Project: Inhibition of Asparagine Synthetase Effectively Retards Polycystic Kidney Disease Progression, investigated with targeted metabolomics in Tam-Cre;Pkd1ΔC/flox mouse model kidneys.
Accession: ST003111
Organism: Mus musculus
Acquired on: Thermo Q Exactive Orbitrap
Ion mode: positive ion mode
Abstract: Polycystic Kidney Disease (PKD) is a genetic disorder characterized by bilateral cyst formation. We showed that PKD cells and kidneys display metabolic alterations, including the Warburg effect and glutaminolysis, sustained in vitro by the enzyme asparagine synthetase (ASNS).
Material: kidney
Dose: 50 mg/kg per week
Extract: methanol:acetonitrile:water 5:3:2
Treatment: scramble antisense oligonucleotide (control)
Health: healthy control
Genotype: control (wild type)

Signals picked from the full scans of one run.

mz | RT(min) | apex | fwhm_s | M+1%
206.886 | 0.64 | 6.1e5 | 1 | -
84.911 | 0.64 | 6.0e5 | 1 | -
758.772 | 0.64 | 5.2e5 | 1 | 46
192.910 | 0.64 | 4.7e5 | 1 | -
850.721 | 0.64 | 4.6e5 | 1 | -
724.779 | 0.64 | 4.5e5 | 1 | 64
782.733 | 0.64 | 4.5e5 | 1 | -
290.847 | 0.64 | 4.2e5 | 1 | -
714.746 | 0.64 | 4.0e5 | 1 | -
344.859 | 0.64 | 3.9e5 | 1 | -
732.766 | 0.64 | 3.6e5 | 1 | 54
800.753 | 0.64 | 3.5e5 | 1 | 61
309.125 | 0.64 | 3.4e5 | 2 | -
358.835 | 0.64 | 3.4e5 | 1 | -
918.708 | 0.64 | 3.4e5 | 1 | -
646.758 | 0.64 | 3.2e5 | 1 | -
656.791 | 0.64 | 3.0e5 | 1 | 66
496.807 | 0.64 | 2.7e5 | 1 | -
928.741 | 0.64 | 2.7e5 | 1 | 48
774.746 | 0.64 | 2.6e5 | 1 | -
852.720 | 0.64 | 2.5e5 | 1 | -
564.795 | 0.64 | 2.4e5 | 1 | -
869.740 | 0.64 | 2.4e5 | 1 | -
632.783 | 0.64 | 2.3e5 | 1 | -
868.740 | 0.64 | 2.3e5 | 1 | -
751.287 | 0.64 | 2.1e5 | 1 | -
578.771 | 0.64 | 2.1e5 | 1 | -
151.626 | 0.64 | 2.1e5 | 1 | -
784.732 | 0.64 | 2.0e5 | 1 | -
428.820 | 0.64 | 2.0e5 | 1 | -
336.842 | 0.64 | 2.0e5 | 2 | -
86.909 | 0.64 | 1.9e5 | 2 | -
365.193 | 0.64 | 1.8e5 | 2 | -
357.250 | 0.64 | 1.8e5 | 1 | -
944.715 | 0.64 | 1.8e5 | 1 | -
108.949 | 0.64 | 1.7e5 | 2 | -
292.845 | 0.64 | 1.6e5 | 1 | -
842.733 | 0.64 | 1.6e5 | 1 | -
664.778 | 0.64 | 1.6e5 | 1 | -
866.695 | 0.64 | 1.5e5 | 1 | -
706.759 | 0.64 | 1.4e5 | 1 | -
404.830 | 0.64 | 1.4e5 | 2 | -
759.274 | 0.64 | 1.4e5 | 1 | -
920.708 | 0.64 | 1.4e5 | 1 | -
819.275 | 0.64 | 1.4e5 | 1 | -
648.756 | 0.64 | 1.3e5 | 1 | -
381.167 | 0.64 | 1.2e5 | 2 | -
683.300 | 0.64 | 1.0e5 | 1 | -
360.833 | 0.64 | 1.0e5 | 1 | -
235.057 | 0.64 | 9.5e4 | 2 | -
213.075 | 0.64 | 9.0e4 | 2 | -
150.977 | 0.64 | 8.3e4 | 2 | -
144.063 | 0.64 | 2.9e5 | 1 | -
510.783 | 0.64 | 1.8e5 | 1 | -
798.707 | 0.64 | 1.3e5 | 1 | -
260.027 | 0.65 | 1.0e6 | 1 | -
122.081 | 0.65 | 9.1e5 | 2 | -
106.086 | 0.65 | 4.2e5 | 1 | -
150.113 | 0.65 | 2.7e5 | 1 | -
105.104 | 0.65 | 1.8e5 | 1 | -
364.053 | 0.65 | 2.0e6 | 1 | -
169.986 | 0.65 | 2.0e6 | 1 | -
254.019 | 0.65 | 2.0e6 | 1 | -
185.960 | 0.65 | 2.0e6 | 1 | -
169.058 | 0.65 | 1.8e6 | 1 | -
164.008 | 0.65 | 1.7e6 | 1 | -
203.053 | 0.65 | 1.1e6 | 1 | -
200.068 | 0.65 | 9.3e5 | 1 | -
179.982 | 0.65 | 7.1e5 | 1 | -
137.071 | 0.65 | 4.6e5 | 1 | -
210.134 | 0.65 | 3.2e5 | 1 | -
389.132 | 0.65 | 2.7e5 | 2 | -
219.134 | 0.65 | 2.5e5 | 1 | -
120.966 | 0.65 | 1.5e5 | 2 | -
427.089 | 0.66 | 2.2e6 | 1 | -
331.070 | 0.66 | 1.5e6 | 1 | -
443.063 | 0.66 | 1.3e6 | 1 | -
552.103 | 0.66 | 1.1e6 | 1 | -
221.019 | 0.66 | 9.9e5 | 1 | -
203.150 | 0.66 | 8.2e5 | 1 | -
421.111 | 0.66 | 6.8e5 | 1 | -
568.077 | 0.66 | 6.1e5 | 1 | -
180.506 | 0.66 | 5.7e5 | 1 | -
546.126 | 0.66 | 5.6e5 | 1 | -
420.015 | 0.66 | 5.2e5 | 1 | -
347.044 | 0.66 | 4.0e5 | 1 | -
414.038 | 0.66 | 3.8e5 | 1 | -
310.057 | 0.66 | 3.5e5 | 2 | -
358.035 | 0.66 | 3.4e5 | 1 | -
325.092 | 0.66 | 3.0e5 | 1 | -
326.031 | 0.66 | 2.6e5 | 2 | -
195.003 | 0.66 | 1.5e5 | 2 | -
142.026 | 0.66 | 2.5e6 | 2 | -
285.070 | 0.66 | 2.4e6 | 1 | 21
662.210 | 0.66 | 2.4e6 | 1 | -
398.033 | 0.66 | 2.3e6 | 1 | -
76.039 | 0.66 | 2.1e6 | 1 | -
375.164 | 0.66 | 1.6e6 | 1 | -
333.179 | 0.66 | 1.6e6 | 1 | -
259.108 | 0.66 | 1.5e6 | 1 | -
